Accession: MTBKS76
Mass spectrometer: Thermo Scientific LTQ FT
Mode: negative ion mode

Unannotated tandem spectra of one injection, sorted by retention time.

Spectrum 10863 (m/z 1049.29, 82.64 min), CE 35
321.82 5
507.20 14
508.16 5
525.17 7
608.28 9
665.67 14
667.99 100
668.91 15
710.02 93
711.07 29
727.94 16
728.69 12
1001.70 4
1030.68 10

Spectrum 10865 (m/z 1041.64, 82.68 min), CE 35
370.31 4
545.54 6
551.72 4
587.41 6
631.29 100
857.20 88
858.39 6

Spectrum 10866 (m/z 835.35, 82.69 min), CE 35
599.21 100
600.41 36
601.53 5
776.97 4

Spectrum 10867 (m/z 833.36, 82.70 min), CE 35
484.47 5
545.90 5
589.82 13
591.79 4
598.63 6
599.34 100
600.33 61
700.54 9

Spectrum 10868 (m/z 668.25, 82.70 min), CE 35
201.79 7
244.19 11
262.02 39
263.08 12
404.93 4
447.17 100
448.04 16
464.77 9
465.68 12
477.65 13
608.09 4
608.74 11
626.06 21
650.09 8

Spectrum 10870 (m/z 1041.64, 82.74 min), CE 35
587.12 5
631.23 100
703.86 4
857.30 89
950.74 4
1010.62 5

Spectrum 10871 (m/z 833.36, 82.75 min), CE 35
589.67 20
593.16 11
599.31 100
600.52 57
611.13 4
677.90 4
775.58 7

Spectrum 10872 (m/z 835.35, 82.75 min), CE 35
599.33 100
600.40 33
777.06 4

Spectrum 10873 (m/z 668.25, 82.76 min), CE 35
262.08 100
276.84 12
278.83 12
304.09 16
306.69 17
308.02 10
318.97 12
365.75 9
405.15 39
405.94 39
423.96 12
447.01 94
448.19 23
530.57 31
610.65 36
626.24 81

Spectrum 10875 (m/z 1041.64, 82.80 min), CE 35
314.93 4
550.98 3
587.35 4
631.21 100
800.84 3
819.77 6
857.26 74
964.85 3
995.33 4

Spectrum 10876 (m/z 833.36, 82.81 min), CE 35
599.40 100
600.33 39
614.17 6
751.52 4
757.48 5

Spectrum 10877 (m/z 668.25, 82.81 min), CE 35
261.91 100
304.02 20
321.82 36
380.69 17
405.33 43
406.13 13
447.04 81
448.12 23
465.13 17
467.08 32
608.93 23
626.50 15

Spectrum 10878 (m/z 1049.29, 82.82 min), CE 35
448.42 7
506.82 23
607.93 9
668.09 90
668.97 12
709.90 100
711.11 32
728.30 11
790.85 10
828.50 14
872.62 13
896.37 8
989.53 9
1001.66 8
1020.64 9

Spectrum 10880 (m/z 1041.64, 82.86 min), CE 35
404.28 8
452.58 10
545.11 6
631.11 96
680.81 4
857.18 100
857.78 13
903.79 8
1019.95 10

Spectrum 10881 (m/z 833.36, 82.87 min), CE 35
589.54 8
592.18 10
599.32 100
600.52 56

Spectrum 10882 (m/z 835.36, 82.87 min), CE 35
589.67 6
591.91 7
592.89 9
599.32 100
600.33 43
709.34 10
712.35 7
778.31 7

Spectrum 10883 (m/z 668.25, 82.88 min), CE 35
202.02 28
242.14 9
261.98 77
303.52 9
304.24 14
405.10 25
406.37 5
447.11 100
465.06 24
552.84 6
587.05 8
607.99 20
608.90 28
609.99 9
610.83 22
626.19 12
633.45 4
650.14 14

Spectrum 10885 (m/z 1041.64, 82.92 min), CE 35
404.13 11
539.72 6
545.21 8
631.20 77
850.18 7
852.57 6
856.73 7
857.35 100
994.53 17
1021.89 16

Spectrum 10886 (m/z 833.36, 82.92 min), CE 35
460.72 5
589.76 3
590.90 5
599.29 100
600.27 63
611.97 3
649.18 7
683.11 4
696.62 10
772.99 5
775.80 7
787.58 4

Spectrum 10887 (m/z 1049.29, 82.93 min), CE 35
506.88 41
524.86 57
546.02 7
559.66 12
626.12 16
668.31 63
669.17 25
710.12 100
711.05 22
727.81 17
1001.70 7

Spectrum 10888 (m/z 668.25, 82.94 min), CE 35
202.15 16
243.92 19
262.08 100
306.98 13
317.76 25
345.06 17
385.40 14
386.94 10
388.11 10
405.34 18
447.08 92
465.12 56
646.02 13
652.50 30

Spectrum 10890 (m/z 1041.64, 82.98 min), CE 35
404.19 9
631.22 93
796.49 4
797.73 4
820.31 4
857.24 100
858.09 8
949.92 7
994.44 6

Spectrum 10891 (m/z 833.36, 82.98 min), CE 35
304.25 19
507.26 13
545.30 10
560.16 8
574.76 8
599.36 100
600.53 43
774.94 5
797.59 10

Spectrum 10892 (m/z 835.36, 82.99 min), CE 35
342.83 4
591.00 8
598.80 5
599.47 100
600.38 16
601.79 4
602.46 5

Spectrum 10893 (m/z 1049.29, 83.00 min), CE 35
304.12 7
322.23 7
347.92 5
422.75 8
524.87 4
668.11 53
669.01 6
709.87 100
710.86 14
727.65 34
728.31 4
969.12 8
1001.38 5
1002.75 6
1030.91 6

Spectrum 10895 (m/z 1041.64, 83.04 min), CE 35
545.32 17
631.16 100
636.33 4
857.26 96
858.48 5
943.71 4

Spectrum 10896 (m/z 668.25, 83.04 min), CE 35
202.16 23
262.00 75
276.14 34
316.79 19
405.05 32
446.94 100
447.92 29
465.06 65
548.04 29
606.10 26
610.60 21
626.30 23
627.08 21
650.25 19
651.31 38

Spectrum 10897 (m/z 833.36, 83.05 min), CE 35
460.97 4
591.13 7
599.32 100
600.31 46
764.70 7

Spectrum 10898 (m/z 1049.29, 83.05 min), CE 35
465.16 10
466.32 12
524.97 9
547.78 7
606.82 4
668.05 86
710.02 100
711.37 11
728.12 10
729.14 8
866.27 7
969.34 3

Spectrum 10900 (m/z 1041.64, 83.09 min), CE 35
631.28 84
668.11 5
776.29 6
857.33 100

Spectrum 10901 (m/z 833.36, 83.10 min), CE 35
433.14 3
460.48 4
589.77 5
599.26 100
600.36 33
725.67 8
816.77 5

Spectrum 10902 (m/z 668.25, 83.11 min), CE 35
202.19 9
203.05 5
219.54 4
244.14 9
262.07 30
279.16 6
303.76 12
321.74 5
335.23 5
369.68 7
387.15 9
388.22 4
401.82 7
405.05 47
428.87 8
447.04 100
447.93 4
464.98 10
466.02 8
476.84 7
523.23 5
564.63 4
610.83 14
626.29 19

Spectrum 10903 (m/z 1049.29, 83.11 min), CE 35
321.83 3
402.62 3
465.07 9
506.96 8
525.10 28
625.96 10
668.16 43
669.08 5
709.92 100
710.95 15
727.81 11
759.80 3
905.85 3
1003.60 3

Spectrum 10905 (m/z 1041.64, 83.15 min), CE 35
545.36 7
631.22 93
631.85 4
727.81 4
748.80 23
775.63 11
783.48 3
819.12 5
857.21 100
858.13 7

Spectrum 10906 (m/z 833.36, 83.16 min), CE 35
599.48 100
813.15 77

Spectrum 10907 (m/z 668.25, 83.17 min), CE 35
261.69 76
447.43 100
649.82 69

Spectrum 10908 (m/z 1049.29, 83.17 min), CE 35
607.94 12
668.08 13
669.56 13
710.07 100
711.15 23
737.80 10
897.91 40

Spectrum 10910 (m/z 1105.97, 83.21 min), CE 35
893.76 11
1065.76 6
1085.84 100
1086.77 16

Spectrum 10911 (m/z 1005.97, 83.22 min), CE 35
643.88 5
743.97 4
776.04 3
793.96 4
795.01 4
876.07 5
985.80 100
986.75 11
987.92 11

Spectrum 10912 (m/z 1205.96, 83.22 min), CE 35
743.96 6
991.74 4
993.64 8
1165.97 12
1185.76 100
1186.88 23
1187.90 5

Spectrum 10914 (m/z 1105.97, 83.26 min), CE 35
644.15 4
743.85 4
1066.02 7
1085.74 100
1086.78 14

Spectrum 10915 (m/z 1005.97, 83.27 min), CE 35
643.87 8
743.84 18
762.12 3
793.84 4
876.20 5
965.97 4
985.79 100
986.69 22

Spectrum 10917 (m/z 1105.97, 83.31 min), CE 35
643.95 3
893.91 7
1065.74 12
1085.80 100
1086.90 18

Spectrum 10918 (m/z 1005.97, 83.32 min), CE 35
543.93 5
643.87 5
875.83 4
985.81 100
986.82 19
987.79 3

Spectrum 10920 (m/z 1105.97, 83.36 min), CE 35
644.07 7
743.89 3
1065.81 9
1085.79 100
1086.82 29

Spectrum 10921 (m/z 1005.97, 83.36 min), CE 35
508.04 3
544.17 4
709.71 5
776.21 8
794.85 8
875.89 5
965.89 6
985.85 100
986.94 34

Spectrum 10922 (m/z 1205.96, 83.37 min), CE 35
843.93 3
893.92 3
943.82 6
974.01 4
975.93 4
993.84 6
1165.84 5
1185.79 100
1186.73 29

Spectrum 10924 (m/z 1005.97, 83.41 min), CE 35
775.71 4
793.89 7
873.70 4
875.96 6
965.83 14
985.89 100
986.86 18

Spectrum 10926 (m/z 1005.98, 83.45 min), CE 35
544.13 5
743.95 6
794.02 9
863.97 5
965.81 19
985.84 100
986.86 5
987.98 6

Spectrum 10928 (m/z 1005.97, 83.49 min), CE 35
504.11 6
743.97 4
775.89 5
794.02 7
795.09 4
853.75 4
876.12 7
965.94 3
985.80 100
986.82 27

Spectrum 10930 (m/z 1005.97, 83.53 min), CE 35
643.83 8
743.98 4
773.65 4
775.73 5
893.77 4
965.71 8
985.88 100
986.93 8
